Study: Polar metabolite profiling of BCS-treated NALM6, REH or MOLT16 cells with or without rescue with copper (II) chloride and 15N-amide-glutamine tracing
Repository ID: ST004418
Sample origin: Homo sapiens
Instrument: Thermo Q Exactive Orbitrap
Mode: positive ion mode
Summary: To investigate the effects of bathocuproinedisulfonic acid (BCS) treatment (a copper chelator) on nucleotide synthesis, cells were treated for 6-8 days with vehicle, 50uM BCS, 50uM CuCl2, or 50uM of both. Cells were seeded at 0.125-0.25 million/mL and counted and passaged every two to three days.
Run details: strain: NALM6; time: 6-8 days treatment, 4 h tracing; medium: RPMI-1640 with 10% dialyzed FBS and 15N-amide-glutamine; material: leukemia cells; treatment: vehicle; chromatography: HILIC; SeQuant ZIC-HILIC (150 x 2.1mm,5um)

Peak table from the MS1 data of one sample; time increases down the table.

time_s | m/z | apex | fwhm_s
175 | 282.278 | 6.4e4 | 27
177 | 192.069 | 3.7e5 | 19
177 | 134.081 | 2.8e5 | 16
177 | 475.073 | 1.5e5 | 21
177 | 743.574 | 6.2e4 | 9
178 | 355.062 | 2.4e5 | 15
178 | 341.042 | 1.0e5 | 19
178 | 90.055 | 1.0e5 | 22
178 | 229.154 | 1.0e5 | 70
178 | 102.128 | 8.6e4 | 55
178 | 238.089 | 6.1e4 | 18
180 | 333.333 | 8.1e4 | 33
181 | 167.093 | 2.2e5 | 19
181 | 271.092 | 1.7e5 | 24
181 | 202.180 | 1.3e5 | 59
181 | 128.143 | 9.3e4 | 62
181 | 761.986 | 8.6e4 | 21
181 | 325.102 | 7.5e4 | 28
181 | 123.040 | 6.9e4 | 52
181 | 516.426 | 6.1e4 | 9
183 | 170.118 | 4.2e5 | 27
183 | 234.077 | 1.2e5 | 54
183 | 125.096 | 6.8e4 | 9
184 | 246.169 | 3.7e5 | 19
184 | 142.123 | 2.1e5 | 28
184 | 188.128 | 1.5e5 | 28
184 | 114.055 | 1.1e5 | 75
186 | 332.330 | 3.1e5 | 52
186 | 132.066 | 2.7e5 | 25
186 | 232.081 | 2.4e5 | 30
186 | 218.083 | 1.4e5 | 13
186 | 188.092 | 7.8e4 | 22
186 | 168.011 | 6.5e4 | 7
187 | 156.066 | 2.4e5 | 107
187 | 160.061 | 1.3e5 | 19
187 | 296.059 | 1.3e5 | 13
187 | 215.139 | 6.5e4 | 15
189 | 173.201 | 1.7e5 | 92
189 | 164.067 | 7.7e4 | 55
189 | 253.127 | 6.6e4 | 18
